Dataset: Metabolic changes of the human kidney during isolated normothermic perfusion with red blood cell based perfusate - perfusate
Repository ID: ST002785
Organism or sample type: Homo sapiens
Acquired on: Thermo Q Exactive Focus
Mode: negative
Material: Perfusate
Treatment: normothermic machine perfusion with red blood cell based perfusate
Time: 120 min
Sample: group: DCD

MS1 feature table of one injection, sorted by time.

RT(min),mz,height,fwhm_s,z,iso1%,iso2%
11.23,160.935,3.1e4,10,-,-,-
11.23,130.948,1.4e5,19,-,-,-
11.23,165.009,1.4e5,11,-,-,-
11.23,164.510,1.4e5,11,-,-,-
11.23,687.139,5.4e4,10,-,-,-
11.23,505.039,3.4e4,6,-,-,-
11.24,217.003,1.7e5,21,-,-,-
11.24,325.184,2.8e4,10,-,-,-
11.25,146.054,3.6e4,12,-,-,-
11.25,331.528,2.9e4,10,-,-,-
11.25,164.071,2.8e4,21,-,-,-
11.27,160.061,4.5e4,26,-,-,-
11.28,119.000,5.2e4,19,-,-,-
11.28,96.986,3.3e4,2,-,-,-
11.28,421.042,1.9e5,18,-,-,-
11.28,644.188,3.3e4,21,-,-,-
11.29,88.040,1.7e5,3,-,-,-
11.29,423.038,6.3e4,17,-,-,-
11.30,114.934,3.4e4,35,-,-,-
11.31,125.900,3.7e4,6,-,-,-
11.32,290.952,3.9e4,7,-,-,-
11.32,349.098,8.2e4,58,1,20,-
11.32,119.001,4.7e4,8,-,-,-
11.32,416.096,4.6e4,10,2,51,-
11.33,140.917,1.6e5,14,-,-,-
11.33,122.907,1.0e5,14,-,-,-
11.33,186.986,8.3e4,16,-,-,-
11.33,119.070,4.4e4,7,-,-,-
11.34,228.876,3.7e4,21,-,-,-
11.34,96.986,3.4e4,5,-,-,-
11.34,250.878,2.8e4,32,-,-,-
11.34,96.976,1.1e5,28,-,-,-
11.34,310.054,4.6e4,10,-,-,-
11.34,187.025,4.2e4,20,-,-,-
11.35,122.033,3.8e4,8,-,-,-
11.36,418.031,8.8e4,10,1,17,46
11.36,180.066,4.0e4,11,-,-,-
11.36,439.107,2.9e4,12,-,-,-
11.36,226.987,2.9e4,9,-,-,-
11.37,387.997,2.4e5,11,1,19,-
11.37,126.056,5.7e4,13,-,-,-
11.37,615.174,5.0e4,19,-,-,-
11.37,436.059,3.2e4,19,-,-,-
11.37,461.980,1.3e5,10,1,17,108
11.37,235.896,3.5e4,13,-,-,-
11.37,125.900,3.0e4,4,-,-,-
11.38,555.154,9.2e4,20,1,34,-
11.38,171.006,7.4e4,13,-,-,-
11.38,364.055,4.2e4,23,-,-,-
11.39,175.036,8.0e4,13,-,-,-
11.39,232.979,4.8e4,21,-,-,-
11.39,226.072,4.5e4,11,-,-,-
11.39,564.186,1.4e5,11,1,28,-
11.40,271.065,5.2e4,13,-,-,-
11.40,96.986,3.3e4,1,-,-,-
11.40,136.891,5.2e4,21,-,-,-
11.40,185.989,3.8e4,19,-,-,-
11.40,167.011,2.9e4,11,-,-,-
11.41,172.958,2.1e5,19,-,-,-
11.41,370.061,5.0e4,17,-,-,-
11.41,349.074,3.0e4,17,-,-,-
11.42,167.057,1.2e5,69,-,-,-
11.42,202.945,4.0e4,16,-,-,-
11.42,154.947,3.0e4,21,-,-,-
11.42,151.026,4.2e4,15,-,-,-
11.43,159.030,5.2e4,26,-,-,-
11.43,331.114,4.9e4,10,-,-,-
11.43,270.003,4.8e4,20,-,-,-
11.43,125.024,3.4e4,17,-,-,-
11.43,147.946,3.1e4,21,-,-,-
11.43,122.032,3.0e4,4,-,-,-
11.44,348.103,1.3e5,67,-,-,-
11.44,110.985,8.5e4,16,-,-,-
11.44,504.165,6.6e4,11,-,-,-
11.44,235.953,4.7e4,8,-,-,-
11.44,181.009,3.3e4,17,-,-,-
11.44,237.894,3.3e4,13,-,-,-
11.44,212.971,2.9e4,10,-,-,-
11.44,195.051,9.7e4,71,-,-,-
11.44,144.975,3.1e4,21,-,-,-
11.45,247.990,7.8e4,10,-,-,-
11.45,152.035,4.1e4,50,-,-,-
11.45,122.032,3.8e4,2,-,-,-
11.45,142.979,6.7e4,18,-,-,-
11.45,154.965,3.8e4,21,-,-,-
11.45,166.015,2.8e4,17,-,-,-
11.46,168.050,1.1e5,68,-,-,-
11.46,190.036,6.9e4,15,-,-,-
11.47,210.992,5.9e4,17,-,-,-
11.47,461.077,5.2e4,17,-,-,-
11.47,303.083,4.9e4,7,-,-,-
11.47,136.991,4.8e4,76,-,-,-
11.47,245.015,4.4e4,33,-,-,-
11.47,142.051,2.9e4,41,-,-,-
11.47,167.983,7.8e4,31,-,-,-
11.47,100.985,7.3e4,21,-,-,-
11.47,96.977,4.4e4,26,-,-,-
11.47,225.008,3.9e4,12,-,-,-
11.48,156.005,1.2e5,193,-,-,-
11.48,95.980,8.3e4,29,-,-,-
11.48,157.006,6.2e4,190,-,-,-
11.48,203.056,3.8e4,16,-,-,-
11.48,308.060,3.7e4,15,-,-,-
11.48,122.033,3.5e4,3,-,-,-
11.48,465.010,3.2e4,7,-,-,-
11.48,311.086,9.8e4,9,-,-,-
11.48,205.072,9.4e4,31,-,-,-
11.48,576.190,5.7e4,8,-,-,-
11.48,228.004,4.0e4,22,-,-,-
11.48,463.012,3.5e4,8,-,-,-
11.48,427.007,2.9e4,7,-,-,-
11.49,271.093,2.3e5,8,1,15,-
11.49,168.980,6.4e4,24,-,-,-
11.49,143.915,3.8e4,18,-,-,-
11.49,125.900,3.5e4,7,-,-,-
11.49,403.076,3.1e4,15,-,-,-
11.49,290.950,2.8e4,6,-,-,-
11.50,158.993,1.5e5,11,-,-,-
11.52,98.972,2.0e5,18,-,-,-
11.52,202.036,9.6e4,15,-,-,-
11.52,142.996,7.1e4,87,-,-,-
11.52,154.015,3.7e4,19,-,-,-
11.52,96.986,3.6e4,10,-,-,-
11.53,191.056,1.0e5,15,-,-,-
11.54,389.029,5.4e4,7,-,-,-
11.54,306.083,4.4e4,9,-,-,-
11.54,125.900,3.6e4,3,-,-,-
11.54,290.088,2.2e5,10,-,-,-
11.54,175.025,1.8e5,7,1,8,-
11.54,455.081,8.2e4,7,-,-,-
11.54,371.086,7.8e4,6,-,-,-
11.54,189.088,7.5e4,8,-,-,-
11.54,204.015,5.0e4,4,-,-,-
11.54,252.924,3.7e4,6,-,-,-
11.55,195.906,1.5e5,9,-,-,-
11.55,178.972,1.5e5,9,-,-,-
11.55,196.902,5.9e4,10,-,-,-
11.55,76.970,5.0e4,30,-,-,-
11.55,246.950,5.0e4,7,-,-,-
11.55,386.049,5.0e4,7,-,-,-
11.55,122.033,3.3e4,3,-,-,-
11.56,162.041,1.0e5,11,-,-,-
11.56,192.911,5.2e4,11,-,-,-
11.56,189.004,4.6e4,13,-,-,-
11.56,284.919,4.2e4,10,-,-,-
11.56,157.014,4.1e4,5,-,-,-
11.56,119.001,3.8e4,6,-,-,-
11.56,159.965,3.7e4,6,-,-,-
11.56,218.030,3.5e4,7,-,-,-
11.56,98.974,3.2e4,9,-,-,-
11.57,373.065,2.7e5,5,1,14,-
11.57,194.946,2.2e5,6,-,-,-
11.57,389.060,2.2e5,6,1,11,-
11.57,232.046,4.3e4,17,-,-,-
11.57,203.019,3.9e4,5,-,-,-
11.57,272.883,3.7e4,6,-,-,-
11.57,370.053,2.9e4,5,-,-,-
11.57,274.872,8.0e4,4,-,-,-
11.57,254.913,6.7e4,5,-,-,-
11.57,178.951,6.5e4,4,-,-,-
11.57,176.936,6.3e4,6,-,-,-
11.57,181.900,5.6e4,4,-,-,-
11.57,238.918,5.4e4,3,-,-,-
11.57,140.986,5.2e4,23,-,-,-
11.57,288.950,4.1e4,3,-,-,-
11.57,368.040,3.3e4,9,-,-,-
11.58,197.895,5.7e4,4,-,-,-
11.58,367.047,5.7e4,9,-,-,-
11.58,258.877,4.9e4,4,-,-,-
11.58,210.910,3.5e4,12,-,-,-
11.58,203.916,3.4e4,5,-,-,-
11.58,232.998,3.4e4,9,-,-,-
11.58,252.934,2.1e5,3,-,-,-
11.58,330.911,3.6e4,3,-,-,-
11.58,125.900,3.5e4,4,-,-,-
11.58,184.985,3.3e4,5,-,-,-
11.59,234.933,1.5e5,2,-,-,-
11.59,389.050,9.4e4,2,-,-,-
11.59,314.889,9.3e4,2,-,-,-
11.59,194.937,3.0e4,2,-,-,-
11.59,207.014,2.9e4,4,-,-,-
11.60,314.899,1.3e5,3,-,-,-
11.60,386.039,1.0e5,2,-,-,-
11.60,291.108,3.6e4,3,-,-,-
11.61,370.910,4.6e4,4,-,-,-
11.61,170.970,3.9e4,4,-,-,-
11.63,270.908,1.3e5,7,-,-,-
11.63,202.948,6.1e4,2,-,-,-
11.63,125.900,5.5e4,4,-,-,-
11.63,111.947,2.9e4,16,-,-,-
11.63,90.010,2.8e4,3,-,-,-
11.64,123.902,1.1e5,27,-,-,-
11.64,294.915,7.6e4,6,-,-,-
11.64,446.872,5.7e4,2,-,-,-
11.64,174.906,1.7e5,3,-,-,-
11.64,466.072,6.4e4,3,-,-,-
11.64,292.926,5.2e4,3,-,-,-
11.64,236.971,5.0e4,3,-,-,-
11.66,256.871,8.0e4,2,-,-,-
11.67,120.035,1.0e5,262,-,-,-
